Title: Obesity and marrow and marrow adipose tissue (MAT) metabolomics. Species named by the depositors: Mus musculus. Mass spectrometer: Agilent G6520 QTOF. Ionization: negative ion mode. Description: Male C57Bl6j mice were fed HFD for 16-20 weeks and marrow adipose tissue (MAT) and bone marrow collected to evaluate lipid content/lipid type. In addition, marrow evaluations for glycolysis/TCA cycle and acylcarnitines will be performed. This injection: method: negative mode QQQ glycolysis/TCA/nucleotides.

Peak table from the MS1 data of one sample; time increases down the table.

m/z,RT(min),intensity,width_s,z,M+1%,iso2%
345.094,2.79,1.6e3,41,-,-,-
276.054,2.81,8.8e2,28,-,-,-
172.037,2.83,2.0e3,15,-,-,-
257.929,2.83,1.0e3,35,-,-,-
263.061,2.84,9.3e2,9,-,-,-
211.068,2.86,1.0e3,7,-,-,-
179.058,2.86,8.7e2,35,-,-,-
503.272,2.91,8.6e2,7,-,-,-
316.068,2.96,1.1e3,9,-,-,-
515.283,2.96,9.4e2,26,-,-,-
393.020,2.98,1.3e3,21,-,-,-
327.020,2.98,1.3e3,32,-,-,-
193.066,2.99,1.1e3,9,-,-,-
279.235,2.99,1.1e3,15,-,-,-
267.235,2.99,9.6e2,17,-,-,-
707.353,2.99,8.5e2,13,-,-,-
387.168,2.99,8.0e2,7,-,-,-
663.333,3.01,1.0e3,21,-,-,-
649.326,3.01,8.3e2,14,1,57,-
113.025,3.02,9.4e2,43,-,-,-
461.237,3.04,1.1e3,7,-,-,-
257.926,3.04,8.4e2,11,-,-,-
332.916,3.04,7.8e2,8,-,-,-
149.047,3.07,1.5e3,40,-,-,-
519.258,3.07,9.9e2,8,-,-,-
444.150,3.07,8.1e2,47,-,-,-
393.021,3.09,1.8e3,35,-,-,-
137.037,3.09,1.4e3,18,-,-,-
265.147,3.09,1.1e3,16,-,-,-
589.295,3.09,8.9e2,30,-,-,-
299.202,3.09,8.8e2,21,-,-,-
131.034,3.09,8.6e2,14,-,-,-
529.289,3.09,8.5e2,30,-,-,-
442.150,3.09,8.2e2,6,-,-,-
723.357,3.09,8.2e2,10,-,-,-
135.050,3.11,2.1e3,19,-,-,-
297.247,3.11,1.8e3,16,-,-,-
515.277,3.11,1.3e3,10,-,-,-
633.325,3.11,8.9e2,28,1,57,-
263.059,3.12,1.1e3,7,-,-,-
489.265,3.12,1.1e3,6,-,-,-
665.338,3.14,1.2e3,32,-,-,-
501.262,3.14,1.0e3,12,-,-,-
299.207,3.16,1.1e3,7,-,-,-
649.333,3.16,1.1e3,30,-,-,-
575.302,3.16,8.1e2,6,-,-,-
723.369,3.16,7.9e2,10,-,-,-
445.214,3.17,1.1e3,13,-,-,-
519.256,3.19,1.4e3,25,1,31,-
535.246,3.19,1.1e3,14,1,27,-
545.276,3.19,9.6e2,16,-,-,-
753.380,3.19,9.1e2,63,-,-,-
605.298,3.19,8.8e2,14,-,-,-
737.370,3.19,7.7e2,41,-,-,-
447.140,3.21,1.8e3,11,-,-,-
517.270,3.21,1.5e3,20,-,-,-
693.345,3.21,1.0e3,26,-,-,-
331.098,3.21,9.2e2,10,-,-,-
651.325,3.21,7.8e2,38,-,-,-
330.979,3.22,1.3e3,22,-,-,-
561.284,3.22,9.5e2,40,-,-,-
679.338,3.22,8.7e2,21,-,-,-
211.934,3.22,8.7e2,17,-,-,-
727.365,3.22,7.7e2,9,-,-,-
470.257,3.24,1.2e3,47,-,-,-
250.040,3.24,1.0e3,10,-,-,-
619.306,3.24,9.1e2,13,1,54,-
285.103,3.26,1.7e3,50,-,-,-
739.369,3.26,8.8e2,31,-,-,-
647.334,3.26,7.9e2,6,-,-,-
191.057,3.27,1.5e3,51,-,-,-
315.046,3.27,1.1e3,29,-,-,-
531.276,3.27,1.0e3,37,-,-,-
179.056,3.27,9.6e2,8,-,-,-
609.292,3.27,8.4e2,14,-,-,-
543.286,3.27,8.0e2,8,-,-,-
469.999,3.29,9.4e2,23,-,-,-
487.280,3.31,1.8e3,145,-,-,-
349.021,3.31,1.1e3,39,-,-,-
547.277,3.31,1.1e3,36,-,-,-
120.039,3.31,1.1e3,46,-,-,-
468.001,3.31,8.9e2,45,-,-,-
561.293,3.31,8.8e2,10,-,-,-
430.133,3.32,1.6e3,40,-,-,-
549.261,3.32,9.3e2,18,-,-,-
677.340,3.32,9.1e2,25,-,-,-
442.146,3.32,8.1e2,17,-,-,-
315.044,3.34,9.6e2,9,-,-,-
546.974,3.34,8.4e2,53,-,-,-
619.319,3.34,8.3e2,30,-,-,-
388.138,3.34,8.2e2,8,-,-,-
193.080,3.36,1.8e3,11,-,-,-
533.266,3.36,1.4e3,39,-,-,-
431.193,3.36,1.1e3,16,-,-,-
473.254,3.36,9.6e2,7,-,-,-
663.348,3.36,8.3e2,13,1,51,-
505.246,3.37,1.4e3,9,-,-,-
213.187,3.37,1.2e3,18,-,-,-
327.019,3.37,1.2e3,23,-,-,-
545.286,3.37,8.4e2,30,-,-,-
577.293,3.39,1.1e3,43,-,-,-
575.299,3.39,9.5e2,15,-,-,-
459.228,3.39,9.4e2,12,-,-,-
517.269,3.41,1.4e3,29,1,33,-
607.304,3.41,1.2e3,39,-,-,-
404.203,3.41,1.0e3,25,-,-,-
177.044,3.41,9.2e2,18,-,-,-
529.279,3.42,1.0e3,21,-,-,-
635.329,3.42,8.8e2,6,-,-,-
581.288,3.42,7.7e2,15,-,-,-
535.273,3.44,1.6e3,40,-,-,-
567.267,3.44,9.2e2,7,-,-,-
637.319,3.44,8.4e2,11,-,-,-
304.068,3.44,8.0e2,24,-,-,-
502.252,3.44,7.9e2,11,-,-,-
313.908,3.44,7.8e2,10,-,-,-
433.210,3.46,1.4e3,20,-,-,-
489.266,3.46,1.2e3,16,-,-,-
463.232,3.46,1.2e3,28,-,-,-
275.107,3.46,9.4e2,16,-,-,-
663.339,3.46,9.2e2,10,-,-,-
415.189,3.46,9.2e2,9,-,-,-
405.196,3.47,1.2e3,20,-,-,-
488.271,3.47,1.1e3,16,-,-,-
389.181,3.49,1.4e3,17,-,-,-
507.248,3.51,1.6e3,27,1,37,-
387.198,3.51,1.2e3,11,-,-,-
250.038,3.51,1.1e3,8,-,-,-
529.271,3.51,9.9e2,14,-,-,-
521.262,3.52,1.4e3,38,-,-,-
501.264,3.52,1.3e3,32,-,-,-
515.268,3.52,1.0e3,14,-,-,-
533.274,3.52,1.0e3,25,-,-,-
681.339,3.52,8.5e2,37,-,-,-
447.225,3.54,2.0e3,34,-,-,-
211.066,3.54,1.2e3,25,-,-,-
288.072,3.54,1.1e3,19,-,-,-
579.287,3.54,9.5e2,35,-,-,-
537.260,3.54,8.8e2,23,-,-,-
549.270,3.56,9.6e2,32,1,52,-
227.203,3.57,1.8e3,93,-,-,-
475.237,3.57,1.4e3,27,-,-,-
387.203,3.57,1.2e3,12,-,-,-
263.056,3.57,1.0e3,11,-,-,-
581.284,3.59,1.2e3,21,-,-,-
605.312,3.59,9.5e2,34,-,-,-
531.282,3.59,9.2e2,10,-,-,-
552.281,3.59,8.1e2,11,-,-,-
624.322,3.59,8.1e2,86,-,-,-
609.306,3.61,1.0e3,24,-,-,-
479.226,3.61,9.9e2,16,-,-,-
495.224,3.61,8.6e2,19,-,-,-
439.175,3.61,8.3e2,8,-,-,-
519.265,3.62,1.5e3,24,-,-,-
431.202,3.62,1.1e3,12,-,-,-
565.282,3.62,1.0e3,31,-,-,-
595.298,3.62,9.2e2,20,-,-,-
373.188,3.64,1.6e3,20,-,-,-
421.211,3.64,1.5e3,22,-,-,-
365.031,3.64,8.6e2,33,-,-,-
366.891,3.65,1.4e3,22,-,-,-
473.248,3.65,1.2e3,23,-,-,-
405.186,3.65,1.1e3,12,-,-,-
250.035,3.65,9.6e2,7,-,-,-
443.199,3.65,9.5e2,15,-,-,-
515.274,3.65,9.0e2,42,-,-,-
471.242,3.65,8.9e2,13,-,-,-
381.133,3.65,8.8e2,12,-,-,-
491.250,3.67,1.5e3,41,-,-,-
325.186,3.67,1.4e3,30,-,-,-
180.996,3.67,1.3e3,27,-,-,-
330.977,3.67,1.3e3,14,-,-,-
401.196,3.67,1.2e3,24,-,-,-
625.308,3.67,1.2e3,8,1,32,-
343.169,3.67,8.1e2,7,-,-,-
119.032,3.69,2.1e3,12,-,-,-
447.229,3.69,1.8e3,6,-,-,-
445.229,3.69,1.3e3,19,-,-,-
459.227,3.69,1.3e3,11,-,-,-
173.958,3.69,1.1e3,42,-,-,-
356.995,3.69,9.9e2,7,-,-,-
593.291,3.69,9.1e2,10,-,-,-
381.139,3.70,1.2e3,8,-,-,-
259.923,3.70,9.0e2,39,-,-,-
250.985,3.70,8.6e2,16,-,-,-
489.268,3.72,1.4e3,17,-,-,-
503.269,3.72,1.3e3,5,-,-,-
128.034,3.72,1.2e3,81,-,-,-
549.279,3.72,1.1e3,33,-,-,-
288.068,3.72,9.7e2,35,-,-,-
329.160,3.74,1.7e3,22,-,-,-
547.272,3.74,9.1e2,13,-,-,-
388.136,3.74,9.1e2,22,-,-,-
208.073,3.75,1.9e3,110,-,-,-
314.909,3.75,1.5e3,141,-,-,-
237.083,3.75,9.1e2,15,-,-,-
529.283,3.75,9.1e2,17,-,-,-
294.179,3.75,9.0e2,14,-,-,-
420.197,3.75,8.9e2,15,-,-,-
327.021,3.77,1.5e3,38,-,-,-
